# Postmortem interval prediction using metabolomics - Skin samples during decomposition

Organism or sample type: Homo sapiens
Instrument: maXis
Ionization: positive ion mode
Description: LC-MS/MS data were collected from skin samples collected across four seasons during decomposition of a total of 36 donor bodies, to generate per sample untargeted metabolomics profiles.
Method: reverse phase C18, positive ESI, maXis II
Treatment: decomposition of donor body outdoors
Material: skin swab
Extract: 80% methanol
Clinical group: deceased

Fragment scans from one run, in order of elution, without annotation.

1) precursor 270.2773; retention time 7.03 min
**Strong** 270.279
**Medium** 97.051 97.093 110.100 131.106 167.141 183.097 196.071 197.124 200.183 200.204 229.156 229.197 250.153
**Weak** 230.066

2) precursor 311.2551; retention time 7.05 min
**Strong** 311.252
**Medium** 83.088 85.067 93.056 95.090 97.103 107.092 151.145 153.124 155.172 158.110 163.149 177.167 181.079 227.191 230.995 259.202 275.272 293.284 294.284
**Weak** 111.081 223.230

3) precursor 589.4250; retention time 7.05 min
**Strong** 589.421
**Medium** 409.339 410.351
**Weak** 144.084 159.118 161.134 211.141 213.140 217.100 261.167 276.186 282.093 295.225 329.249 363.220 379.253 379.683 383.135 574.460 587.308 587.334 587.451

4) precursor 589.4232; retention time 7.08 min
**Strong** 589.422
**Medium** 221.149 587.434
**Weak** 133.083 174.061 185.076 208.107 242.118 247.249 251.123 256.263 261.129 278.228 293.205 333.124 389.262 394.340 449.337 473.368 535.378 586.483 587.353

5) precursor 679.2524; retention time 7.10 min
**Strong** 337.104 365.132
**Medium** 337.040 338.106 366.135 677.466
**Weak** 251.079 261.105 310.225 322.189 337.265 338.073 339.108 353.199 365.038 366.043 366.070 367.150 437.188 498.405 677.237 677.302

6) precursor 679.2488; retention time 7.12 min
**Strong** 337.105 365.133
**Medium** 338.104 366.134 367.147 677.476
**Weak** 95.084 152.093 224.082 229.138 233.068 319.168 325.194 337.160 338.062 339.108 498.419 520.370 676.378 677.171 677.245 677.314

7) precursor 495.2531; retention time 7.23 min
**Strong** 493.319 495.254
**Medium** 168.073 177.114 196.041 215.125 263.062 283.173 339.228 383.134 387.320 412.263 439.191 440.192 455.270 479.397 493.072 493.241
**Weak** 153.090 181.156 227.129 315.108

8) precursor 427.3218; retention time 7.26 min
**Strong** 109.106 125.133 145.099 175.079 187.147 199.144 203.115 205.190 229.158 241.160 269.195 283.236 285.171 285.193 285.211 301.243 303.177 340.240 409.290 409.313 410.298 411.358

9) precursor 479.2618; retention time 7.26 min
**Strong** 97.102 101.062 137.060 137.123 159.115 165.087 171.105 175.113 179.139 204.152 239.189 248.180 261.120 267.153 271.214 282.274 326.225 355.234 477.263 477.315 477.353 477.453

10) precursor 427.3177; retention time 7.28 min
**Strong** 427.312
**Medium** 161.098 169.097 185.127 187.130 191.183 203.136 205.196 211.153 215.164 219.181 229.197 239.134 267.189 270.183 303.194 307.245 313.284 381.282 383.245 409.301 409.341

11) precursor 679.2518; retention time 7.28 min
**Strong** 337.106 365.135 366.139
**Medium** 338.104 365.042 367.133 514.404 515.412 677.422 677.468
**Weak** 95.085 118.095 177.079 187.117 235.131 294.243 363.135 368.140 369.257 514.217 515.388 677.244

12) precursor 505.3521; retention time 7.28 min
**Strong** 505.350
**Medium** 96.087 110.071 117.098 173.146 181.130 195.028 205.154 226.158 227.106 230.098 239.072 263.223 275.100 280.231 291.222 311.184 319.225 337.220 385.186 502.334 502.405

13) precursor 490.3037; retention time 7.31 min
**Strong** 145.097 211.093 487.354 488.360
**Medium** 97.098 109.102 181.084 189.162 190.012 203.021 207.105 224.154 245.142 252.797 261.078 300.195 315.129 343.145 417.195 443.347 473.288 487.290

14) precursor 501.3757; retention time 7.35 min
**Strong** 501.372
**Medium** 97.059 123.081 149.135 189.116 190.096 195.009 221.197 227.128 245.132 249.126 261.013 261.090 262.234 283.253 311.260 391.275 406.315 422.375 463.344 481.344 499.438

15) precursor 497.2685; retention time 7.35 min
**Strong** 495.258 497.261
**Medium** 89.063 97.071 148.062 189.114 209.112 245.140 261.097 277.217 295.223 311.242 365.170 366.113 366.189 367.201 393.202 431.306 480.334 495.186 495.326 495.376

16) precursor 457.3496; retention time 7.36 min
**Strong** 457.351
**Medium** 439.363
**Weak** 99.053 135.116 148.119 149.095 187.108 215.138 218.181 225.236 229.211 239.095 271.129 281.239 289.161 306.194 313.274 352.190 364.248 374.340 442.331 455.304

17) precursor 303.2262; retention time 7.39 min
**Strong** 107.075 145.084 303.223
**Medium** 85.104 89.021 103.072 108.050 164.115 284.155
**Weak** 105.033

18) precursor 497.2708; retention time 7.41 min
**Strong** 497.269
**Medium** 133.106 137.065 161.133 163.138 179.146 183.173 207.136 225.156 227.128 241.153 261.109 291.253 294.151 295.223 307.219 477.355 494.259 494.371 494.423 495.244 495.375

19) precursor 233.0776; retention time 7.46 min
**Strong** 233.075
**Medium** 179.105

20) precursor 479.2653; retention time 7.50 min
**Strong** 479.259
**Medium** 423.128 423.192 477.353
**Weak** 109.098 125.057 136.124 169.128 181.130 183.112 195.070 199.025 203.135 225.166 367.142 424.179 424.329 425.342 425.916 461.357 476.345 477.293

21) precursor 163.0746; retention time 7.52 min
**Strong** 105.028
**Medium** 135.947

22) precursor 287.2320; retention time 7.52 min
**Strong** 287.236
**Medium** 81.066 107.081 125.129 138.133 177.128 213.170 259.215
**Weak** 149.186

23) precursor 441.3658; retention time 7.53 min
**Strong** 191.186 279.230 293.213 299.254 406.353 423.349
**Medium** 95.084 135.109 161.131 177.172 217.196 269.226 271.139 327.254 327.279 397.302 403.324 413.347 423.318 424.353 439.275 439.321

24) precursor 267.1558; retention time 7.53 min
**Strong** 123.110

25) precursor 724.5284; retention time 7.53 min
**Strong** 130.049 277.209 278.218 365.138 412.298 413.305
**Medium** 102.059 145.089 149.065 179.143 233.152 247.213 261.217 295.205 300.146 337.092 349.173 410.249 412.250 555.355 707.513 722.288

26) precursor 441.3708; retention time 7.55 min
**Strong** 99.066 119.079 129.050 135.118 161.084 167.103 171.117 176.154 183.100 188.156 190.171 206.163 231.221 237.227 245.224 249.181 281.242 293.232 313.258 423.363 424.362 439.340

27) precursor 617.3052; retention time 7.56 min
**Strong** 617.301
**Medium** 179.073 259.034 269.132 315.096 389.157 389.178 515.234 561.249 615.378
**Weak** 180.068 270.140 275.016 277.018 331.090 333.100 337.096 431.098 487.171 543.223 615.341 615.486

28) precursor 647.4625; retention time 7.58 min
**Strong** 263.127 337.103 645.446 647.463
**Medium** 192.091 195.103 206.116 207.103 221.110 250.117 264.142 295.215 319.212 333.184 349.194 351.149 529.365 543.095 562.381 626.473 645.311 645.402

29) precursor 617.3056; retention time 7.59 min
**Strong** 617.305
**Medium** 179.069 259.033 269.138 270.141 275.020 315.099 333.112 389.163
**Weak** 167.069 177.025 261.096 269.092 273.120 316.100 331.089 390.168 505.171 515.230 543.220 561.238 615.410

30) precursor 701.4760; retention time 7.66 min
**Strong** 701.478
**Medium** 221.111 363.089 365.053 389.300 476.288 699.430 699.494
**Weak** 182.120 221.152 246.016 269.133 273.149 299.237 324.178 365.135 441.317 468.176 496.184 583.123 618.143 667.483

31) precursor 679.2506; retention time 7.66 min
**Strong** 337.097 365.135
**Medium** 309.284 337.039 338.107 365.014 365.285 366.138 367.132 676.408 677.428
**Weak** 121.101 179.165 222.163 264.244 283.120 298.232 323.064 325.199 339.068 514.490 676.464

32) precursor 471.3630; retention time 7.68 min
**Strong** 471.366
**Medium** 425.344 453.337 453.373 469.333
**Weak** 167.106 186.021 187.148 194.133 201.148 205.127 207.122 249.225 261.105 289.250 331.177 348.329 357.236 361.234 407.365 454.359 469.258

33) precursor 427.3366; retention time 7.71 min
**Strong** 427.339
**Medium** 161.130 191.182 203.180 407.427 411.325 425.349
**Weak** 95.086 102.050 136.072 155.077 155.094 171.065 235.177 241.027 273.168 285.265 299.235 313.253 385.329 390.333 407.295

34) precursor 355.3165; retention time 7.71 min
**Strong** 91.050 93.056 95.084 97.059 109.102 115.076 118.088 124.090 134.105 153.108 175.112 235.214 255.213 265.250 319.301 320.298 331.312 332.306 337.284 337.326 353.235 353.304

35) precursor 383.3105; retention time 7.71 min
**Strong** 383.307
**Medium** 125.133 143.038 153.093 164.064 177.119 190.995 218.025 233.199 239.237 381.284
**Weak** 91.057 95.093 151.114 185.142 213.152 253.199 293.194 357.193 381.143 381.336

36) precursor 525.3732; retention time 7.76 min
**Strong** 523.362 525.374
**Medium** 95.050 105.072 164.074 211.091 227.126 244.188 263.057 313.281 325.271 331.311 522.394 523.433
**Weak** 91.048 155.103 187.132 297.273 300.239 329.206 505.364 523.253

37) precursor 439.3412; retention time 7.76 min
**Strong** 437.327 439.341
**Medium** 93.068 97.095 100.039 110.101 117.075 149.125 158.162 165.123 173.116 176.151 201.192 207.174 211.167 253.176 313.220 324.284 355.364 419.297 437.126 437.235

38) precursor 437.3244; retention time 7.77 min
**Strong** 437.324
**Medium** 140.080 259.186 311.247 311.270 435.271
**Weak** 93.070 138.065 173.097 179.099 183.098 250.218 281.200 285.181 323.181 324.238 324.276 353.250 377.264 379.204 417.316 435.332

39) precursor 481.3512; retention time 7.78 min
**Strong** 189.112 227.129 479.319 479.342 481.347
**Medium** 97.101 109.099 125.099 133.043 139.077 155.106 166.115 167.143 173.135 179.073 189.176 196.159 209.195 279.228 299.266 341.249 479.289

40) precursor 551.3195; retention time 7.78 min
**Strong** 551.314
**Medium** 111.081 171.066 196.074 223.073 251.142 297.277 375.162 377.167 401.285 403.115 477.245 495.225 495.258 511.392 548.418 549.352 549.397 549.528
**Weak** 166.092 171.133 193.119

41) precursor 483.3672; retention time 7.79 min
**Strong** 483.368
**Medium** 109.103 126.100 189.110 202.141 227.125 480.397 481.362
**Weak** 123.121 131.066 137.136 167.069 168.122 170.116 171.109 187.142 201.155 311.229 315.282 321.223 339.254 481.425

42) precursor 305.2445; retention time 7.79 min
**Strong** 123.113 145.056 145.077 161.130 201.158 207.108

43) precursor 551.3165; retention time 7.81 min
**Strong** 549.366 551.318
**Medium** 449.248 477.217 477.255 549.292
**Weak** 95.086 119.089 177.093 211.070 211.110 240.087 250.041 265.245 284.259 309.303 319.259 323.144 421.179 495.243 549.223 549.484

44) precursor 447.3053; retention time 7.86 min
**Strong** 303.226 445.233 445.372
**Medium** 133.104 156.075 167.060 179.058 193.130 201.141 233.060 237.149 251.203 255.156 304.201 304.237 344.226 344.336 371.295 393.350 422.294 445.175 445.320

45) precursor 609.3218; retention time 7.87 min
**Strong** 609.321
**Medium** 107.057 137.094 141.086 165.120 167.104 169.099 183.096 204.108 279.211 307.173 339.295 378.273 419.325 437.331 507.210 507.243 553.215 553.267 591.440 607.319 607.427

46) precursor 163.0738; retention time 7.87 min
**Strong** 105.039
**Medium** 105.018 107.085

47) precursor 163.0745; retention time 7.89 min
**Strong** 163.076
**Medium** 105.034

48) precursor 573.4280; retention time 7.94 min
**Strong** 87.030 95.086 115.074 159.038 165.100 173.117 176.101 189.116 219.122 227.202 234.144 236.999 261.109 279.235 323.302 337.097 358.713 361.283 365.149 389.203 395.310 423.299

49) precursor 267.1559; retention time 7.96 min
**Strong** 267.154
**Medium** 223.189 247.206 265.219 265.249

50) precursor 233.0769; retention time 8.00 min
**Strong** 233.076

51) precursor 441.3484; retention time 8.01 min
**Strong** 125.095 156.112 161.140 167.030 169.109 175.150 178.168 204.151 210.150 211.167 221.210 261.191 289.168 292.275 319.275 383.334 405.307 421.351 421.381 423.300 425.329 439.323

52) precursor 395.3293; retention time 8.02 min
**Strong** 125.131 269.187 311.243 375.312 377.325 395.331
**Medium** 107.083 111.060 135.092 151.086 171.110 183.104 199.141 223.153 229.161 249.129 251.134 251.175 254.209 255.169 311.203 369.165

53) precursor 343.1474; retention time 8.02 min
**Strong** 163.073
**Medium** 99.010 105.031 112.121 113.129 121.095 125.141 163.026 164.053 167.177 181.199 198.029 210.179 239.200 245.134 247.239 259.138 265.212 265.243 266.164 323.301 327.303

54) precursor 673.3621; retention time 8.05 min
**Strong** 407.204 673.364
**Medium** 149.056 165.115 205.068 214.113 225.132 277.070 351.135 358.200 374.182 401.211 443.218 457.341 509.270 514.289 583.339 620.347 655.471 669.874 670.470 671.455

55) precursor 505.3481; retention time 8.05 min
**Strong** 361.268 505.350
**Medium** 93.040 157.103 179.107 214.157 225.106 227.131 233.127 304.206 361.216 362.240 362.277 376.245 387.242 437.321 490.433 503.324 503.543
**Weak** 486.311 489.379 502.322

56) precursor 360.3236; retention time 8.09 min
**Strong** 360.322
**Medium** 105.069 122.093
**Weak** 97.099 105.039 163.072 163.144 257.264 261.154 293.230 296.913 329.314 344.334

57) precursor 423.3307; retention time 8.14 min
**Strong** 423.327
**Medium** 97.104 105.080 143.097 162.975 165.115 175.138 177.131 180.982 188.133 191.133 209.132 218.185 245.215 272.247 277.167 293.098 293.122 307.232 311.130 324.268 339.277

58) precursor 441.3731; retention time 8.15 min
**Strong** 441.379
**Medium** 135.079 141.059 161.074 177.166 179.128 199.107 233.180 235.161 263.242 269.255 287.216 351.292 394.388 423.296 439.336
**Weak** 194.203 205.158 241.182 258.991 403.299 425.347

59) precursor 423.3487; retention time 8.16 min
**Strong** 405.329 408.358 421.344 423.349
**Medium** 95.048 109.096 136.113 141.054 149.029 149.126 163.141 165.166 175.156 180.980 193.158 213.176 221.185 387.293 387.317 404.307 407.330 408.197

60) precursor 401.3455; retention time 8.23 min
**Strong** 125.098 131.081 133.101 137.141 173.119 174.142 175.115 199.150 243.145 278.121 283.222 353.319 363.225 366.315 383.338 399.302 399.346

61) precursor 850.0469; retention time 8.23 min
**Strong** 169.102 543.956 808.007 850.055
**Medium** 181.084 193.115 237.110 249.249 275.006 276.226 323.243 335.195 337.178 376.302 427.295 427.346 480.981 596.383 668.575 675.984 693.985 847.595

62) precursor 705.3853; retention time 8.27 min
**Strong** 137.099 175.135 233.167 275.162 361.160 365.140 448.211 540.466 622.512 703.425 703.542 705.389
**Medium** 127.105 149.137 159.131 375.202 412.241 424.198 477.216 524.402 686.468 703.499

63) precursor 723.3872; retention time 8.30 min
**Strong** 593.333 621.321 621.361 723.387
**Medium** 107.086 117.091 127.064 157.112 159.087 175.097 175.143 211.153 314.968 389.226 427.089 536.158 545.301 564.394 579.392 593.242 720.553 721.540
